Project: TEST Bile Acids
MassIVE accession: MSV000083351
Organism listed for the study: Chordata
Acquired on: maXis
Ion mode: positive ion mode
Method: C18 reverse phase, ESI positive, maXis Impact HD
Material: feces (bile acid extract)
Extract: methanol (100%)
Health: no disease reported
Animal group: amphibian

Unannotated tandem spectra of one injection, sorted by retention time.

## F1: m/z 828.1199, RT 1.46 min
mz 205.0800; ab 8
mz 207.0618; ab 12
mz 207.0990; ab 46
mz 208.1023; ab 9
mz 209.1148; ab 23
mz 211.1233; ab 4
mz 258.0235; ab 3
mz 644.0104; ab 100
mz 645.0137; ab 17
mz 646.0161; ab 3
mz 678.8311; ab 3

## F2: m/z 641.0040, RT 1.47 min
mz 310.4798; ab 24
mz 376.8284; ab 19
mz 602.0252; ab 100
mz 603.0275; ab 49

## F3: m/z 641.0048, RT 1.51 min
mz 396.8893; ab 19
mz 445.1350; ab 20
mz 536.0769; ab 19
mz 602.0266; ab 100
mz 603.0167; ab 34

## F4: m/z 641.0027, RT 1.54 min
mz 310.4945; ab 26
mz 393.9686; ab 13
mz 582.0245; ab 15
mz 602.0206; ab 100

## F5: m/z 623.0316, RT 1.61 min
mz 125.9913; ab 4
mz 287.9474; ab 3
mz 289.9434; ab 6
mz 290.9267; ab 4
mz 329.9580; ab 4
mz 331.9533; ab 11
mz 333.9507; ab 4
mz 351.9594; ab 7
mz 353.9557; ab 4
mz 373.9662; ab 3
mz 393.9704; ab 21
mz 395.9671; ab 5
mz 413.9760; ab 12
mz 415.9730; ab 14
mz 455.9858; ab 21
mz 457.9832; ab 7
mz 475.9938; ab 21
mz 477.9898; ab 34
mz 478.9867; ab 4
mz 540.0062; ab 100
mz 541.0090; ab 10
mz 558.0162; ab 33
mz 559.0185; ab 4
mz 623.0318; ab 96

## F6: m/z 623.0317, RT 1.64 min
mz 287.9466; ab 5
mz 289.9422; ab 6
mz 290.9278; ab 4
mz 331.9523; ab 10
mz 351.9612; ab 8
mz 353.9543; ab 4
mz 393.9706; ab 22
mz 395.9626; ab 4
mz 413.9761; ab 12
mz 415.9726; ab 12
mz 455.9886; ab 19
mz 457.9815; ab 5
mz 475.9931; ab 23
mz 477.9887; ab 35
mz 478.9880; ab 5
mz 540.0057; ab 96
mz 541.0089; ab 11
mz 558.0162; ab 30
mz 559.0167; ab 5
mz 623.0319; ab 100

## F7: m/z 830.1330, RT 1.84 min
mz 207.1008; ab 15
mz 208.0950; ab 10
mz 209.0764; ab 9
mz 209.1162; ab 70
mz 210.1158; ab 15
mz 211.0951; ab 13
mz 211.1314; ab 45
mz 501.1561; ab 6
mz 622.0241; ab 14
mz 628.8391; ab 5
mz 644.0095; ab 100

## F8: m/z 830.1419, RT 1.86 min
mz 192.9944; ab 5
mz 207.1042; ab 18
mz 209.0832; ab 5
mz 209.1154; ab 50
mz 210.1165; ab 3
mz 211.1311; ab 100
mz 212.1356; ab 10
mz 623.0066; ab 4
mz 644.0095; ab 76
mz 645.0167; ab 8
mz 729.9200; ab 5

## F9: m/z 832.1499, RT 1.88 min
mz 209.1140; ab 13
mz 211.1311; ab 100
mz 212.1331; ab 11
mz 622.0287; ab 3
mz 644.0110; ab 42
mz 645.0209; ab 7

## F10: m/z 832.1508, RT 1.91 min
mz 209.1127; ab 5
mz 211.1309; ab 100
mz 212.1320; ab 11
mz 213.1351; ab 2
mz 644.0119; ab 17

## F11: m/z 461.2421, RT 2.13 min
mz 151.0268; ab 6
mz 153.1313; ab 5
mz 163.0265; ab 5
mz 175.0681; ab 4
mz 181.0374; ab 3
mz 187.0573; ab 6
mz 193.0746; ab 5
mz 201.0742; ab 4
mz 205.0853; ab 5
mz 211.1296; ab 3
mz 227.0957; ab 3
mz 241.0695; ab 4
mz 245.1086; ab 28
mz 246.1117; ab 7
mz 253.1113; ab 4
mz 255.0916; ab 39
mz 256.1018; ab 6
mz 259.0609; ab 4
mz 262.1144; ab 4
mz 263.1178; ab 16
mz 273.1012; ab 100
mz 274.1028; ab 22
mz 289.0927; ab 3
mz 291.1112; ab 50
mz 292.1222; ab 6
mz 297.0810; ab 4
mz 416.0648; ab 3

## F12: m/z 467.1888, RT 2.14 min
mz 107.0856; ab 13
mz 111.0826; ab 6
mz 135.1166; ab 4
mz 168.9628; ab 4
mz 205.0160; ab 4
mz 211.1349; ab 16
mz 212.1344; ab 5
mz 220.0386; ab 4
mz 223.0608; ab 4
mz 227.1244; ab 9
mz 229.0792; ab 6
mz 243.0237; ab 44
mz 243.0722; ab 9
mz 243.0866; ab 11
mz 244.0274; ab 6
mz 245.0173; ab 21
mz 245.0787; ab 6
mz 245.1011; ab 4
mz 246.0243; ab 4
mz 261.0319; ab 100
mz 261.1019; ab 18
mz 262.0334; ab 10
mz 262.1018; ab 5
mz 263.0295; ab 28
mz 277.0870; ab 7
mz 279.0486; ab 32
mz 279.1112; ab 14
mz 297.0732; ab 12
mz 298.0741; ab 5
mz 375.2503; ab 4
mz 429.2003; ab 5
